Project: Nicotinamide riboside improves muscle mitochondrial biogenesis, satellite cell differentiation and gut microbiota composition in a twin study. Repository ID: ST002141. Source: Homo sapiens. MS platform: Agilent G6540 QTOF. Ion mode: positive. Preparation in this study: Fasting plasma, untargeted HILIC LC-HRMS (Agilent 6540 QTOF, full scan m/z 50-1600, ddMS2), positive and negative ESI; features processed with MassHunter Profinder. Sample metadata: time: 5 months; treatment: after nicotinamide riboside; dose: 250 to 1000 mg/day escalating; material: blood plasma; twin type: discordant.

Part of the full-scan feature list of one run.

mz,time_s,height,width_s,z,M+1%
309.987,381,8.0e2,6,-,-
497.423,381,4.9e2,7,-,-
203.065,381,4.3e2,6,-,-
170.128,381,4.0e2,9,-,-
171.149,382,7.2e2,7,-,-
195.148,382,4.4e2,4,-,-
615.490,382,4.2e2,6,-,-
451.051,382,4.0e2,4,-,-
383.394,383,9.7e2,6,-,-
212.146,383,8.4e2,21,-,-
248.114,383,7.4e2,2,-,-
436.342,383,5.8e2,4,-,-
425.365,383,4.9e2,11,-,-
141.064,383,4.5e2,7,-,-
493.086,384,7.7e2,4,-,-
150.112,384,5.4e2,9,-,-
488.948,384,4.3e2,9,-,-
736.989,384,9.5e2,3,-,-
540.447,384,9.3e2,21,1,28
500.044,385,9.8e2,3,-,-
116.034,385,8.3e2,3,-,-
1080.987,385,6.0e2,13,-,-
1428.000,385,5.5e2,10,-,-
74.024,385,5.4e2,3,-,-
664.453,385,5.0e2,4,-,-
152.118,385,4.7e2,32,-,-
367.003,385,4.6e2,3,-,-
381.339,385,4.5e2,17,-,-
1083.999,385,4.1e2,10,-,-
409.370,385,3.9e2,7,-,-
87.055,386,2.3e3,3,-,-
1406.020,386,1.5e3,8,1,88
1062.017,386,9.3e2,10,1,55
876.016,386,5.3e2,7,2,83
90.935,386,4.5e2,9,-,-
378.326,386,4.5e2,9,-,-
875.010,386,4.2e2,6,-,-
150.076,386,9.4e2,4,-,-
1405.016,386,8.8e2,9,-,-
1048.518,386,6.2e2,4,-,-
303.030,386,5.8e2,9,-,-
1421.994,386,5.8e2,6,1,65
1222.011,386,5.6e2,5,-,-
1411.005,386,4.5e2,4,-,-
538.536,386,4.0e2,9,-,-
1232.509,386,3.9e2,6,1,107
114.055,387,1.0e3,10,-,-
1035.023,387,8.1e2,9,-,-
1434.954,387,7.3e2,6,1,139
212.143,387,6.8e2,15,-,-
1075.981,387,5.3e2,8,2,80
251.184,387,5.0e2,3,-,-
316.325,387,4.0e2,6,-,-
1036.030,387,2.0e3,7,-,-
1383.034,387,2.0e3,6,-,-
1436.951,387,1.9e3,7,1,118
132.066,387,1.5e3,5,-,-
1059.009,387,1.5e3,9,-,-
331.054,387,6.8e2,6,-,-
786.958,387,6.5e2,8,-,-
527.434,387,6.0e2,43,-,-
1408.028,387,5.6e2,10,1,80
639.109,387,4.7e2,6,-,-
247.091,387,4.4e2,5,-,-
1089.955,387,3.9e2,5,-,-
1061.016,388,2.0e3,9,-,-
1436.959,388,1.6e3,6,-,-
690.023,388,1.3e3,8,-,-
1091.948,388,1.1e3,7,1,106
1404.013,388,7.6e2,7,-,-
302.020,388,7.4e2,7,-,-
703.516,388,6.8e2,5,-,-
693.527,388,5.3e2,4,-,-
675.674,388,4.8e2,20,-,-
358.093,388,4.8e2,6,-,-
149.023,388,4.2e2,16,-,-
689.017,388,3.9e2,6,-,-
114.091,388,3.9e2,9,-,-
887.003,388,3.8e2,5,-,-
232.015,389,9.5e2,5,-,-
231.099,389,9.2e2,4,-,-
1041.038,389,8.6e2,7,-,-
439.383,389,7.0e2,8,-,-
787.952,389,6.9e2,9,1,52
303.024,389,6.8e2,6,-,-
1381.029,389,6.0e2,4,-,-
1076.977,389,5.6e2,6,-,-
1059.513,389,5.4e2,6,-,-
235.093,389,5.0e2,6,-,-
180.086,389,4.5e2,4,-,-
785.958,389,4.2e2,6,-,-
156.113,389,4.2e2,6,-,-
1133.959,389,4.0e2,6,-,-
1074.978,389,3.8e2,7,-,-
201.087,389,8.4e2,2,-,-
1058.012,389,7.2e2,8,-,-
199.131,389,6.4e2,10,-,-
729.967,389,6.0e2,6,-,-
1090.953,389,5.1e2,7,-,-
322.282,389,5.0e2,7,-,-
1079.989,389,3.8e2,12,-,-
344.014,390,1.4e3,7,-,-
1081.995,390,9.3e2,13,1,74
516.101,390,5.2e2,4,-,-
382.992,390,4.7e2,16,-,-
367.992,391,2.0e3,13,-,-
273.040,391,9.9e2,4,-,-
713.003,391,9.2e2,12,-,-
712.005,391,6.4e2,7,-,-
146.081,391,5.5e2,19,-,-
730.978,391,5.1e2,9,-,-
789.994,391,5.0e2,8,-,-
809.932,391,4.0e2,15,-,-
311.310,391,3.9e2,7,-,-
735.982,391,9.8e2,13,-,-
226.159,391,7.0e2,13,-,-
325.203,391,6.1e2,5,-,-
746.947,391,4.3e2,7,-,-
109.076,392,8.6e2,7,-,-
288.155,392,7.8e2,3,-,-
124.039,392,4.4e2,6,-,-
615.486,392,4.1e2,16,-,-
116.070,392,9.4e2,6,-,-
428.337,392,7.9e2,27,-,-
370.000,392,7.4e2,10,-,-
168.122,392,6.7e2,16,-,-
261.144,392,5.3e2,2,-,-
453.397,392,4.4e2,9,-,-
156.111,392,3.8e2,6,-,-
734.980,392,3.8e2,16,-,-
544.095,393,2.0e3,2,-,-
889.095,393,1.3e3,2,1,89
543.086,393,9.3e2,3,-,-
493.070,393,9.2e2,2,-,-
70.065,393,8.8e2,5,-,-
866.114,393,6.8e2,2,-,-
210.159,393,6.0e2,2,-,-
130.098,393,5.7e2,2,-,-
565.568,393,5.6e2,30,-,-
157.061,394,8.0e2,11,-,-
336.317,394,5.8e2,15,-,-
143.117,394,5.7e2,13,-,-
394.168,394,5.1e2,5,-,-
737.995,394,4.0e2,3,-,-
312.328,394,6.0e2,6,-,-
1426.999,394,5.0e2,10,-,-
137.070,394,4.6e2,16,-,-
181.133,394,3.9e2,14,-,-
389.973,395,6.0e2,27,-,-
312.363,395,5.9e2,10,-,-
538.536,395,5.3e2,11,-,-
391.984,395,3.8e2,4,-,-
105.954,395,1.3e3,25,-,-
487.948,395,1.1e3,18,-,-
390.981,395,8.5e2,13,-,-
353.134,395,6.1e2,2,-,-
468.089,395,4.6e2,16,-,-
157.133,395,4.4e2,4,-,-
225.130,396,1.0e3,6,-,-
367.110,396,9.1e2,7,-,-
381.986,396,7.7e2,18,-,-
746.948,396,7.6e2,2,-,-
235.096,396,3.8e2,6,-,-
689.132,397,1.1e3,4,-,-
711.112,397,1.0e3,3,-,-
308.292,397,7.1e2,13,-,-
670.114,397,4.7e2,7,-,-
469.393,397,4.1e2,9,-,-
437.347,397,3.8e2,10,-,-
229.196,397,4.4e2,5,-,-
497.424,397,4.1e2,4,-,-
242.221,397,4.0e2,7,-,-
384.401,397,3.9e2,10,-,-
142.098,398,5.8e2,21,-,-
354.340,398,4.0e2,8,-,-
123.055,399,7.0e2,8,-,-
710.105,399,4.9e2,4,-,-
728.982,399,4.9e2,18,-,-
1069.985,399,4.0e2,7,-,-
658.510,400,6.2e2,2,-,-
145.074,400,5.4e2,10,-,-
150.112,400,4.8e2,8,-,-
1092.966,400,4.2e2,9,-,-
388.180,400,1.5e3,3,-,-
381.079,400,1.4e3,4,-,-
199.129,400,6.4e2,9,-,-
377.327,400,5.9e2,12,-,-
1070.986,400,5.8e2,11,1,60
464.196,400,4.5e2,5,-,-
203.061,400,4.0e2,5,-,-
244.193,401,1.2e3,6,-,-
724.981,401,9.0e2,18,-,-
387.163,401,8.5e2,6,-,-
227.171,401,6.7e2,12,-,-
243.289,401,5.0e2,9,-,-
741.000,401,4.8e2,12,-,-
420.960,401,4.3e2,6,-,-
317.058,402,5.5e2,5,-,-
203.064,402,5.1e2,7,-,-
746.961,402,7.8e2,12,1,55
